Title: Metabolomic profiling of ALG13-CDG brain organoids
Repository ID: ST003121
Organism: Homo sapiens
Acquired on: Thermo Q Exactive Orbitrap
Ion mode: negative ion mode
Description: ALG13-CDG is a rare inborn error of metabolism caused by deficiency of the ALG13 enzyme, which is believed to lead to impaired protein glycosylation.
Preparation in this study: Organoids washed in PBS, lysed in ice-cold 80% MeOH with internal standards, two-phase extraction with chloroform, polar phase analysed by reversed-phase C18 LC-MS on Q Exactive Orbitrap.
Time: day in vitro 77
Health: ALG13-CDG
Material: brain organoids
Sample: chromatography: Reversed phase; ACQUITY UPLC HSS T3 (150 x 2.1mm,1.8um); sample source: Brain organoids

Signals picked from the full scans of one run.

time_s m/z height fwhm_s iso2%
1388 667.190 2.3e6 5 -
1388 433.017 2.2e6 10 -
1388 546.229 1.2e6 7 -
1388 415.094 7.2e5 10 -
1388 192.049 1.4e7 10 5
1388 289.101 2.8e6 10 -
1389 285.182 6.9e5 33 -
1391 127.077 7.9e6 18 -
1391 128.108 7.5e6 3 -
1392 226.136 8.5e5 16 -
1392 238.145 3.2e6 20 -
1392 209.106 8.4e5 18 -
1392 220.134 5.8e5 17 -
1393 130.944 1.7e7 3 -
1393 298.166 1.6e6 17 -
1393 353.280 9.8e6 21 2
1393 276.033 2.1e6 9 -
1393 226.138 1.9e6 9 -
1393 244.119 5.9e5 22 -
1394 439.281 5.4e6 7 4
1394 687.147 6.9e5 7 -
1395 116.929 1.2e7 27 -
1395 201.113 3.2e6 12 -
1395 226.152 2.3e6 9 -
1395 226.154 1.3e6 7 -
1395 423.123 9.2e5 10 -
1395 226.054 8.8e5 779 -
1395 580.434 9.7e5 8 -
1395 464.105 6.8e5 33 -
1395 388.270 5.6e5 14 -
1396 385.270 2.6e6 14 -
1396 354.064 8.3e5 10 -
1396 560.245 8.1e5 6 -
1396 461.263 5.8e5 11 -
1396 308.147 7.5e6 14 -
1396 566.455 2.2e6 10 -
1396 322.132 1.1e6 13 -
1396 465.297 7.7e5 10 -
1396 386.254 7.2e5 14 -
1396 497.324 6.8e5 12 -
1397 475.279 1.8e6 12 -
1397 328.249 1.1e6 15 -
1397 255.124 7.2e5 9 -
1397 436.219 3.7e6 14 -
1397 227.142 2.2e6 13 -
1397 326.069 5.8e5 13 -
1398 469.292 1.4e6 15 -
1398 439.318 8.0e5 14 -
1398 262.121 5.8e5 14 -
1399 270.244 6.5e6 15 -
1399 390.150 7.5e5 13 -
1400 270.134 2.4e6 12 -
1400 481.292 2.2e6 11 -
1400 192.139 8.7e5 47 -
1400 282.134 7.6e5 13 -
1400 226.134 6.7e5 7 -
1400 130.944 1.7e7 8 -
1400 271.247 9.8e5 16 -
1401 525.355 2.0e6 14 -
1402 256.119 7.7e5 16 -
1402 507.345 6.0e5 14 -
1404 313.213 2.0e6 14 -
1404 210.114 6.5e5 54 -
1404 438.286 6.2e5 10 -
1404 527.407 6.0e5 10 -
1404 528.330 5.7e5 9 -
1405 271.155 2.1e6 18 -
1405 314.197 1.6e6 15 -
1405 281.187 5.9e5 17 -
1406 450.297 7.7e5 10 -
1406 300.145 5.8e5 51 -
1406 198.114 1.6e6 16 -
1407 212.137 1.8e6 5 -
1408 228.160 6.7e6 39 -
1409 223.145 5.7e6 16 -
1410 283.211 7.7e5 16 -
1411 130.944 1.4e7 2 -
1411 379.296 2.1e6 14 -
1411 301.213 1.8e6 20 -
1411 509.360 7.3e5 20 -
1411 212.137 3.1e6 4 -
1412 282.207 4.4e6 16 -
1412 241.192 9.5e5 16 -
1412 229.164 8.4e5 37 -
1412 226.140 6.1e5 2 -
1412 130.944 1.5e7 3 -
1412 141.092 7.0e6 24 -
1412 252.160 1.2e6 49 -
1413 454.111 7.6e5 12 -
1415 139.077 6.5e6 16 -
1415 85.030 1.2e6 20 -
1415 355.259 9.4e5 18 -
1416 230.140 7.4e5 18 -
1416 253.156 2.4e6 13 -
1416 314.161 1.1e6 51 -
1416 264.197 7.7e5 15 -
1416 221.130 5.7e5 14 -
1417 342.228 2.9e6 21 -
1418 226.139 5.8e5 11 -
1419 196.098 4.2e6 13 -
1419 130.944 1.6e7 9 -
1419 116.929 1.0e7 10 -
1420 127.113 9.1e5 12 -
1420 510.392 9.1e5 12 -
1420 319.215 8.4e5 17 39
1420 159.122 6.6e5 168 -
1422 343.259 9.1e6 24 2
1422 283.239 1.4e6 21 -
1422 295.202 1.1e6 17 -
1422 329.244 8.6e5 23 -
1423 267.179 2.8e6 13 -
1423 206.119 1.1e6 20 -
1423 329.208 7.0e5 15 -
1423 523.340 5.9e5 15 -
1423 173.118 7.0e5 13 -
1425 156.103 1.9e7 7 -
1425 266.176 1.8e7 14 -
1425 207.150 3.6e6 28 -
1425 411.323 2.5e6 13 -
1425 264.137 9.3e5 16 -
1426 455.313 2.4e6 12 -
1426 296.186 2.3e6 22 -
1426 354.283 8.9e5 14 -
1426 157.106 1.6e6 17 -
1427 212.166 8.6e6 18 -
1427 224.166 1.4e6 25 -
1427 200.166 6.7e5 19 -
1428 130.944 1.4e7 6 -
1428 116.929 7.9e6 7 -
1428 340.212 5.9e6 16 -
1429 214.145 3.7e6 28 -
1431 270.135 7.6e6 12 -
1432 221.082 7.6e5 16 -
1433 158.119 6.5e6 152 -
1433 199.134 9.2e5 25 -
1434 169.124 1.5e6 12 -
1434 213.113 1.1e7 12 -
1436 123.082 1.7e6 12 -
1436 180.103 7.2e5 16 -
1437 300.181 1.5e7 14 -
1437 240.161 1.5e7 14 -
1437 130.944 1.4e7 8 -
1437 215.129 3.6e6 14 -
1437 286.166 2.0e6 17 -
1437 467.313 1.3e6 10 -
1437 182.119 9.5e5 18 -
1437 276.137 7.8e5 12 -
1437 370.259 8.8e5 16 -
1437 255.073 7.0e5 51 -
1438 222.150 2.9e6 17 -
1438 242.133 5.7e5 3 -
1440 242.133 9.3e5 3 -
1440 113.022 6.2e5 50 -
1440 357.239 5.9e5 20 -
1440 144.103 1.1e6 51 -
1441 282.171 2.4e6 33 -
1441 242.176 8.5e6 14 -
1441 483.308 1.8e6 11 -
1441 129.092 1.6e6 46 -
1441 370.187 8.5e5 14 -
1442 485.287 2.5e6 9 -
1442 198.150 9.7e5 20 -
1442 485.324 7.8e5 11 -
1442 243.137 6.6e5 12 -
1442 452.214 1.8e6 14 -
1443 170.155 6.1e6 14 -
1443 324.142 2.7e6 12 -
1443 342.064 1.7e6 13 -
1443 243.179 1.2e6 14 -
1443 250.181 7.2e5 16 -
1444 254.176 5.7e5 18 -
1445 244.144 1.2e6 13 -
1445 141.092 1.5e7 13 -
1446 253.192 3.6e6 13 -
1446 208.134 3.3e6 14 -
1446 272.150 5.9e5 21 -
1446 525.428 5.6e5 6 -
1447 208.098 1.0e6 19 -
1447 494.334 7.1e5 10 -
1448 366.262 1.0e6 11 -
1448 241.156 7.6e5 16 -
1448 116.929 8.7e6 4 -
1448 283.104 1.2e6 118 -
1448 223.095 9.8e5 12 -
1449 274.202 3.8e6 11 -
1449 251.132 1.4e6 11 -
1449 294.171 3.0e6 12 -
1449 223.145 2.2e6 11 -
1449 526.166 1.4e6 10 -
1450 242.147 7.9e5 6 -
1450 243.171 6.0e5 32 -
1450 169.018 6.6e5 53 -
1451 130.944 1.6e7 14 -
1451 209.067 2.9e6 47 -
1451 142.124 2.2e6 11 -
1451 328.212 1.9e6 13 -
1452 385.307 2.9e6 11 -
1452 270.088 1.7e6 50 -
1452 330.228 1.6e6 10 -
1452 397.307 7.8e5 43 -
